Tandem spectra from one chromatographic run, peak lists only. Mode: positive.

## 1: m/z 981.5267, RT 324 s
<masses>163.059 424.192</masses>
<heights>1.00 0.80</heights>

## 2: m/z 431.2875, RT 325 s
<masses>117.068 183.118 356.268 357.036 359.241 429.233 429.272</masses>
<heights>0.99 0.61 1.00 0.59 0.65 0.70 0.77</heights>

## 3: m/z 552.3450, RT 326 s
<masses>95.085 133.101 147.117 149.133 175.146 189.168 203.179 207.138 247.169 261.188 275.204 357.279 358.282 395.293 465.255 498.305 505.195 516.307</masses>
<heights>0.08 0.08 0.07 0.07 0.08 0.08 0.08 0.08 0.11 0.08 0.11 1.00 0.17 0.10 0.08 0.08 0.07 0.14</heights>

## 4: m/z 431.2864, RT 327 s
<masses>119.086 133.102 145.100 147.116 161.131 185.131 199.148 213.163 227.180 254.202 261.187 355.264 356.266 393.211 394.216 411.221 412.224 429.233</masses>
<heights>0.10 0.09 0.12 0.14 0.12 0.13 0.10 0.21 0.17 0.11 0.09 1.00 0.37 0.40 0.17 0.60 0.26 0.74</heights>

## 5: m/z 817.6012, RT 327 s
<masses>337.252 355.264 356.267 357.270 373.274 374.277 375.280 391.284</masses>
<heights>0.03 0.96 0.26 0.03 1.00 0.27 0.04 0.04</heights>

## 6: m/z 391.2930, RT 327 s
<masses>105.070 107.086 119.085 131.086 133.102 135.117 145.101 147.117 157.101 159.117 161.133 171.118 185.132 199.148 213.165 247.170 355.263 356.267</masses>
<heights>0.32 0.32 0.34 0.22 0.24 0.17 0.30 0.46 0.14 0.38 0.26 0.20 0.16 0.20 0.67 0.15 1.00 0.24</heights>

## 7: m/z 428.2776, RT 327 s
<masses>245.153 337.253 355.264 356.267 357.270 373.273</masses>
<heights>0.05 0.05 1.00 0.30 0.04 0.06</heights>

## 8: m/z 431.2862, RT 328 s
<masses>107.087 145.100 147.116 157.101 159.116 161.132 199.148 213.162 227.179 245.156 254.203 355.264 356.267 393.211 394.217 411.221 412.223 429.232</masses>
<heights>0.08 0.12 0.12 0.07 0.09 0.07 0.08 0.11 0.11 0.09 0.10 1.00 0.49 0.30 0.14 0.62 0.20 0.64</heights>

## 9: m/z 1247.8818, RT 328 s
<masses>431.277 432.281 632.413 632.914 817.583 818.587 839.565 840.569 841.573 842.574 855.531</masses>
<heights>0.19 0.05 0.04 0.03 0.05 0.05 1.00 0.51 0.15 0.03 0.04</heights>

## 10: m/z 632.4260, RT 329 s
<masses>337.251 355.264 356.267 357.269 373.275 374.277 401.256 410.258 410.761 419.263 428.267 428.769 431.276 437.273 437.772 447.242 465.252 623.407</masses>
<heights>0.04 1.00 0.23 0.03 0.47 0.12 0.03 0.06 0.03 0.04 0.08 0.06 0.05 0.07 0.04 0.07 0.12 0.03</heights>

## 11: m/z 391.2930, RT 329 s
<masses>95.085 105.069 107.086 119.086 131.086 133.101 135.117 145.102 147.116 157.102 159.117 161.132 171.117 199.149 213.165 261.185 355.263 356.266</masses>
<heights>0.14 0.21 0.28 0.26 0.14 0.30 0.16 0.33 0.22 0.13 0.30 0.22 0.13 0.21 0.62 0.14 1.00 0.24</heights>

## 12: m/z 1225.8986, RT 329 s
<masses>355.263 356.269 373.275 374.278 391.287 799.573 800.581 817.584 818.587 819.591</masses>
<heights>0.09 0.04 0.40 0.13 0.07 0.15 0.06 1.00 0.54 0.16</heights>

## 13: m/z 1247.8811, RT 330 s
<masses>373.274 431.277 432.281 818.587 839.565 840.568 841.574</masses>
<heights>0.03 0.27 0.08 0.05 1.00 0.49 0.15</heights>

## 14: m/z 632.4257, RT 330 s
<masses>337.256 355.264 356.267 357.266 373.274 374.278 410.254 419.260 428.264 428.769 431.277 437.276 437.776 447.239 465.250 483.262 623.409</masses>
<heights>0.03 1.00 0.31 0.04 0.57 0.18 0.08 0.05 0.05 0.06 0.07 0.08 0.05 0.07 0.13 0.03 0.04</heights>

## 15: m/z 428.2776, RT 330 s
<masses>147.115 245.154 355.263 356.267 373.274 411.225</masses>
<heights>0.04 0.05 1.00 0.26 0.07 0.03</heights>

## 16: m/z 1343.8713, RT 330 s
<masses>839.563 840.572 841.569</masses>
<heights>1.00 0.58 0.12</heights>

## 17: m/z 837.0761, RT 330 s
<masses>355.269 373.274 374.276 426.323 431.277 432.280 433.280 449.289 632.412 632.911 817.580</masses>
<heights>0.04 0.08 0.03 0.09 1.00 0.18 0.04 0.06 0.06 0.05 0.05</heights>

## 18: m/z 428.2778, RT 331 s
<masses>93.070 159.118 161.131 206.928 213.161 251.171 285.180 355.259 356.272 395.291 413.304</masses>
<heights>0.09 0.11 0.09 0.10 0.09 0.11 0.09 0.34 0.12 0.14 1.00</heights>

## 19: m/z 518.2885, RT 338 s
<masses>344.918 382.811 395.226 404.857 413.238 414.235 431.245 432.250 433.258 449.259 450.266 467.270 468.272 469.270 485.270</masses>
<heights>0.04 0.04 0.18 0.04 0.57 0.13 1.00 0.28 0.07 0.70 0.17 0.93 0.14 0.14 0.11</heights>

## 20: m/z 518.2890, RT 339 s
<masses>300.157 395.225 397.250 413.238 414.236 431.247 432.249 449.256 450.258 467.268 468.268 477.276</masses>
<heights>0.05 0.40 0.05 0.56 0.29 0.99 0.32 0.79 0.21 1.00 0.19 0.05</heights>

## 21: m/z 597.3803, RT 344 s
<masses>180.102 181.105 188.070 189.076 205.099 304.172 305.186 320.243 328.884 337.258 338.254 386.132 541.340 542.349 555.267 556.275 573.278 574.285</masses>
<heights>1.00 0.17 0.14 0.05 0.10 0.07 0.11 0.04 0.03 0.08 0.05 0.04 0.07 0.05 0.13 0.06 0.04 0.03</heights>

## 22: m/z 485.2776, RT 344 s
<masses>158.997 162.113 163.120 222.974 324.161 383.779 415.327 426.196 427.316 471.306</masses>
<heights>0.05 1.00 0.07 0.06 0.05 0.05 0.05 0.21 0.10 0.11</heights>

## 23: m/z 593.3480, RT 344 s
<masses>126.092 180.101 181.104 188.071 205.096 206.095 287.143 303.168 304.178 305.193 337.257 344.169 467.200 541.337 555.260 556.274</masses>
<heights>0.12 1.00 0.07 0.21 0.21 0.11 0.09 0.52 0.08 0.06 0.16 0.11 0.07 0.31 0.14 0.09</heights>

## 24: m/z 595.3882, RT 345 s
<masses>126.092 159.093 180.102 188.073 205.095 206.098 303.169 305.185 319.244 337.249 338.258 343.165 415.866 541.344 555.269 556.267 573.275 574.269</masses>
<heights>0.10 0.07 1.00 0.15 0.13 0.06 0.18 0.07 0.10 0.12 0.08 0.07 0.06 0.13 0.16 0.09 0.21 0.06</heights>

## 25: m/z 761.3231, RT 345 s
<masses>299.139 300.142 475.171 476.177 477.179</masses>
<heights>1.00 0.21 0.49 0.16 0.07</heights>

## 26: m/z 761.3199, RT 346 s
<masses>299.139 300.142 301.146 475.172 476.174</masses>
<heights>1.00 0.16 0.05 0.44 0.14</heights>

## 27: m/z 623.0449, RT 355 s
<masses>125.989 289.944 331.954 333.952 351.961 353.957 393.971 413.979 414.965 415.971 455.986 457.985 475.994 477.989 540.006 541.006 558.016</masses>
<heights>0.04 0.04 0.06 0.05 0.07 0.05 0.16 0.08 0.04 0.08 0.21 0.05 0.26 0.31 1.00 0.11 0.23</heights>

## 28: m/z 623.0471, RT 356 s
<masses>125.991 290.926 333.948 351.960 353.954 393.971 413.975 415.973 455.988 475.993 477.989 540.007 541.008 558.017 559.014</masses>
<heights>0.06 0.05 0.05 0.07 0.06 0.21 0.10 0.12 0.17 0.24 0.38 1.00 0.14 0.36 0.05</heights>

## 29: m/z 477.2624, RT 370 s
<masses>395.228 396.231 413.236 414.240 431.247 432.250 433.249 449.257 450.261 451.262 467.268 468.271</masses>
<heights>0.13 0.06 0.32 0.08 0.71 0.22 0.04 1.00 0.27 0.06 0.19 0.04</heights>

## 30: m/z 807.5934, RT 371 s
<masses>357.279 358.282 415.282 416.286 417.289 433.292 434.297 449.257 787.517 805.530</masses>
<heights>0.41 0.11 1.00 0.28 0.04 0.20 0.05 0.05 0.03 0.06</heights>

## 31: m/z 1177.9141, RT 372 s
<masses>357.279 358.282 359.285 375.290 376.293 393.300 749.572 785.593 786.596 787.600</masses>
<heights>1.00 0.26 0.03 0.39 0.10 0.10 0.05 0.32 0.17 0.05</heights>

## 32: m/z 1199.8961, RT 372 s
<masses>415.282 416.285 433.292 611.428 611.930 612.431 804.566 805.068 805.569 807.575 808.076 808.578 809.582</masses>
<heights>0.40 0.10 0.09 0.11 0.10 0.05 0.09 0.11 0.06 1.00 0.06 0.54 0.15</heights>

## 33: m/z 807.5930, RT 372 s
<masses>357.279 358.282 415.282 416.285 417.290 431.248 433.292 434.295 449.258 787.517 805.531</masses>
<heights>0.46 0.14 1.00 0.29 0.04 0.03 0.21 0.05 0.08 0.04 0.07</heights>

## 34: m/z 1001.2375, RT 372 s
<masses>357.280 358.283 415.283 590.413 611.428 611.930 612.430 777.548 786.557 787.059 787.555 795.560 796.064 796.561 804.567 805.065 805.540 806.539</masses>
<heights>1.00 0.22 0.23 0.12 0.52 0.39 0.15 0.13 0.13 0.15 0.12 0.19 0.20 0.14 0.31 0.23 0.19 0.12</heights>

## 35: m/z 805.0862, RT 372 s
<masses>357.279 358.283 415.282 416.286 433.292 434.296 787.519</masses>
<heights>0.53 0.13 1.00 0.20 0.20 0.05 0.05</heights>

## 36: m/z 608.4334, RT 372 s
<masses>357.279 358.282 359.286 415.280 431.247 432.251 449.257 450.260 467.268</masses>
<heights>1.00 0.27 0.04 0.06 0.10 0.03 0.29 0.09 0.07</heights>

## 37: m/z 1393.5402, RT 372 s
<masses>611.426 611.928 612.438 795.565 804.566 805.068 805.572 806.070 807.571 808.077 808.581 1000.712 1001.213 1001.717 1002.216 1002.719 1003.722 1004.201</masses>
<heights>0.28 0.25 0.11 0.09 0.73 0.81 0.42 0.18 0.64 0.55 0.39 0.83 1.00 0.69 0.31 0.19 0.13 0.10</heights>

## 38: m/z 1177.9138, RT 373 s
<masses>357.279 358.283 359.286 375.289 376.293 393.300 749.573 785.592 786.596</masses>
<heights>1.00 0.27 0.03 0.33 0.09 0.07 0.04 0.19 0.10</heights>

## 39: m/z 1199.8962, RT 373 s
<masses>357.279 415.282 416.286 417.288 433.292 434.297 611.429 611.932 612.430 807.575 808.578 809.582</masses>
<heights>0.11 1.00 0.25 0.04 0.22 0.05 0.11 0.06 0.03 0.39 0.22 0.05</heights>

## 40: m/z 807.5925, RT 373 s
<masses>357.279 358.283 415.282 416.286 417.288 433.292 434.297 449.258 787.522 805.531</masses>
<heights>0.38 0.10 1.00 0.26 0.03 0.23 0.05 0.07 0.04 0.06</heights>

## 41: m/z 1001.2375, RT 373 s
<masses>357.279 358.284 415.283 590.410 590.911 611.428 611.932 612.433 777.551 778.053 786.550 787.058 795.562 796.063 796.560 804.567 805.068 805.568</masses>
<heights>1.00 0.24 0.25 0.16 0.13 0.52 0.33 0.13 0.17 0.17 0.16 0.19 0.24 0.33 0.20 0.31 0.41 0.26</heights>

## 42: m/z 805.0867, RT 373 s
<masses>357.279 358.282 415.282 416.285 433.292 434.297 787.518</masses>
<heights>0.41 0.11 1.00 0.19 0.23 0.04 0.05</heights>

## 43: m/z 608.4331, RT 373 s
<masses>357.279 358.282 359.285 415.284 431.246 449.258 450.261 467.267</masses>
<heights>1.00 0.32 0.05 0.05 0.11 0.34 0.10 0.05</heights>

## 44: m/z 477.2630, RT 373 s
<masses>395.227 396.235 413.236 414.242 431.247 432.251 449.257 450.262 451.263 467.269 468.272</masses>
<heights>0.16 0.03 0.25 0.05 0.63 0.16 1.00 0.29 0.03 0.17 0.04</heights>

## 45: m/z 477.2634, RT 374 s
<masses>395.224 396.233 413.238 414.242 431.246 432.250 449.257 450.262 451.264 467.268 468.276</masses>
<heights>0.19 0.04 0.27 0.09 0.71 0.19 1.00 0.27 0.04 0.17 0.04</heights>

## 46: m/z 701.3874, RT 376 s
<masses>470.873 539.318 644.002</masses>
<heights>0.34 1.00 0.36</heights>

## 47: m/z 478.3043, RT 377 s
<masses>306.280 307.286 395.235 413.237 431.245 432.251 449.259 467.271</masses>
<heights>1.00 0.22 0.04 0.09 0.17 0.04 0.27 0.03</heights>

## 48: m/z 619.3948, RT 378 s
<masses>289.944 311.946 331.953 351.963 353.961 393.969 413.975 415.971 443.351 455.988 457.988 475.996 477.988 478.994 540.006 541.013 558.021 559.018</masses>
<heights>0.05 0.05 0.08 0.06 0.07 0.14 0.11 0.14 0.11 0.19 0.06 0.24 0.31 0.06 1.00 0.08 0.34 0.06</heights>

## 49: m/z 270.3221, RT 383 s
<masses>102.127 186.223 187.223 236.966</masses>
<heights>0.16 1.00 0.20 0.07</heights>

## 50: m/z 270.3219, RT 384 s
<masses>85.099 100.113 102.128 103.128 119.087 146.102 184.206 186.221 187.226 236.090</masses>
<heights>0.04 0.14 0.14 0.04 0.06 0.04 0.13 1.00 0.08 0.03</heights>

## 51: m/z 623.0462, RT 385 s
<masses>291.940 331.957 393.969 413.977 415.970 455.988 457.986 475.993 477.989 478.989 540.005 541.007 558.017</masses>
<heights>0.04 0.05 0.19 0.09 0.09 0.16 0.05 0.23 0.35 0.06 1.00 0.12 0.32</heights>

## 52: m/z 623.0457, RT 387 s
<masses>351.960 353.956 393.971 413.977 415.977 455.989 457.985 475.993 477.989 478.987 540.006 541.005 558.015 559.019</masses>
<heights>0.05 0.06 0.20 0.14 0.09 0.18 0.08 0.25 0.40 0.07 1.00 0.13 0.38 0.06</heights>

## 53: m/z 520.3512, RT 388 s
<masses>86.096 104.107 125.000 184.073 185.080 502.324</masses>
<heights>0.11 0.28 0.08 1.00 0.05 0.03</heights>

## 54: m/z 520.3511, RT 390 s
<masses>86.097 104.107 124.998 184.074 185.075 520.344</masses>
<heights>0.09 0.33 0.05 1.00 0.04 0.11</heights>

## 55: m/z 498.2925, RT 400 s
<masses>86.096 104.107 105.111 111.079 123.042 124.999 155.009 184.073 185.078 222.971 313.274 496.339</masses>
<heights>0.05 0.15 0.04 0.04 0.03 0.14 0.03 1.00 0.10 0.03 0.03 0.11</heights>

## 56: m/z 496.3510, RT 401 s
<masses>86.096 104.107 105.110 125.000 184.074 185.075 313.273 314.283 478.338</masses>
<heights>0.09 0.36 0.04 0.08 1.00 0.04 0.06 0.04 0.03</heights>

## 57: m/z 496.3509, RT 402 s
<masses>86.096 104.106 105.109 125.000 184.073 185.075 313.274 478.327</masses>
<heights>0.10 0.35 0.05 0.12 1.00 0.05 0.04 0.05</heights>

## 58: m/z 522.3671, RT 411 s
<masses>83.086 86.096 104.107 124.999 162.920 166.064 184.074 185.077 339.290</masses>
<heights>0.04 0.09 0.41 0.13 0.03 0.03 1.00 0.08 0.06</heights>

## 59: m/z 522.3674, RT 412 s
<masses>86.097 104.107 105.111 124.999 184.073 185.078 339.291 340.295 504.367</masses>
<heights>0.07 0.39 0.03 0.07 1.00 0.07 0.05 0.03 0.04</heights>

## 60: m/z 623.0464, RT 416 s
<masses>269.939 289.939 292.928 331.954 351.961 353.956 373.965 393.971 413.977 415.969 455.984 475.997 477.992 478.982 540.005 541.007 558.019</masses>
<heights>0.05 0.06 0.04 0.10 0.06 0.05 0.04 0.22 0.17 0.06 0.12 0.18 0.32 0.04 1.00 0.16 0.31</heights>

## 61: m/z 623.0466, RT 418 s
<masses>289.945 331.955 351.964 352.945 393.972 413.981 415.975 455.989 457.982 475.995 477.990 540.007 541.010 558.018 559.021</masses>
<heights>0.05 0.06 0.06 0.05 0.16 0.13 0.11 0.15 0.05 0.13 0.31 1.00 0.13 0.34 0.05</heights>

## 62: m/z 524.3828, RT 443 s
<masses>60.082 86.097 104.106 124.998 184.073 185.075 188.918 339.271 522.590 524.376</masses>
<heights>0.06 0.15 0.37 0.12 1.00 0.06 0.05 0.05 0.06 0.25</heights>

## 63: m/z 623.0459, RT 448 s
<masses>269.937 289.943 331.955 353.960 393.970 413.978 415.972 455.989 457.984 475.992 477.991 540.007 541.008 558.020 559.017</masses>
<heights>0.05 0.07 0.07 0.05 0.24 0.15 0.15 0.17 0.07 0.19 0.45 1.00 0.15 0.30 0.05</heights>

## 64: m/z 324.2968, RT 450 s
<masses>62.061 67.054 69.072 79.054 81.070 83.085 91.054 93.070 95.084 98.059 105.070 106.074 109.102 121.102 123.117 133.101 147.119 306.280</masses>
<heights>0.14 0.49 0.19 0.20 1.00 0.10 0.31 0.38 0.81 0.14 0.22 0.07 0.35 0.08 0.15 0.18 0.08 0.34</heights>

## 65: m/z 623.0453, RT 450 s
<masses>331.953 351.962 393.971 413.973 415.972 455.989 457.980 475.992 477.992 478.980 540.003 541.011 558.015</masses>
<heights>0.12 0.08 0.19 0.08 0.13 0.11 0.07 0.23 0.42 0.06 1.00 0.12 0.17</heights>

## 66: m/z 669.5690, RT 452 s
<masses>71.086 278.899 345.238 346.272 347.276 357.234 530.148</masses>
<heights>0.06 0.07 0.19 1.00 0.28 0.07 0.06</heights>

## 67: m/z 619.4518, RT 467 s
<masses>125.991 289.942 290.008 290.929 331.952 333.951 351.956 393.973 395.976 413.978 415.970 455.990 457.984 475.996 477.989 540.007 541.002 558.017</masses>
<heights>0.04 0.04 0.04 0.05 0.07 0.07 0.08 0.22 0.04 0.10 0.09 0.15 0.06 0.17 0.30 1.00 0.07 0.27</heights>

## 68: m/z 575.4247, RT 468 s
<masses>304.914</masses>
<heights>1.00</heights>

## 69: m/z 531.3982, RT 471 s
<masses>531.388</masses>
<heights>1.00</heights>

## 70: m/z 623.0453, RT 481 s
<masses>289.945 331.954 351.963 393.970 413.980 415.973 455.985 475.991 477.990 540.005 541.005 558.017</masses>
<heights>0.06 0.09 0.06 0.20 0.08 0.09 0.14 0.13 0.33 1.00 0.16 0.30</heights>

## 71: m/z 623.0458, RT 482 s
<masses>125.992 289.944 331.953 351.961 393.971 413.977 415.972 455.985 457.984 475.994 477.988 478.990 540.007 541.007 558.017 559.022</masses>
<heights>0.05 0.07 0.07 0.06 0.25 0.10 0.14 0.18 0.06 0.22 0.41 0.06 1.00 0.21 0.32 0.05</heights>

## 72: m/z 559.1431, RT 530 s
<masses>137.062 184.893 299.069 357.067 501.392</masses>
<heights>1.00 0.99 0.59 0.64 0.81</heights>

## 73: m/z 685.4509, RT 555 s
<masses>80.950 82.945 242.845 523.729</masses>
<heights>1.00 0.81 0.62 0.68</heights>

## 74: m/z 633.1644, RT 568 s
<masses>158.969 225.048 237.111 284.810 285.015 301.062 357.065 358.058</masses>
<heights>0.49 0.63 0.69 0.81 0.67 1.00 0.82 0.51</heights>

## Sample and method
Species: Homo sapiens
Instrument: maXis
Preparation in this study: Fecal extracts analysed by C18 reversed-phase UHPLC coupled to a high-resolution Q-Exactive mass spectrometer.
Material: feces
Clinical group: Crohn's disease
Study: IBD Severity Part 2 Human Samples
Accession: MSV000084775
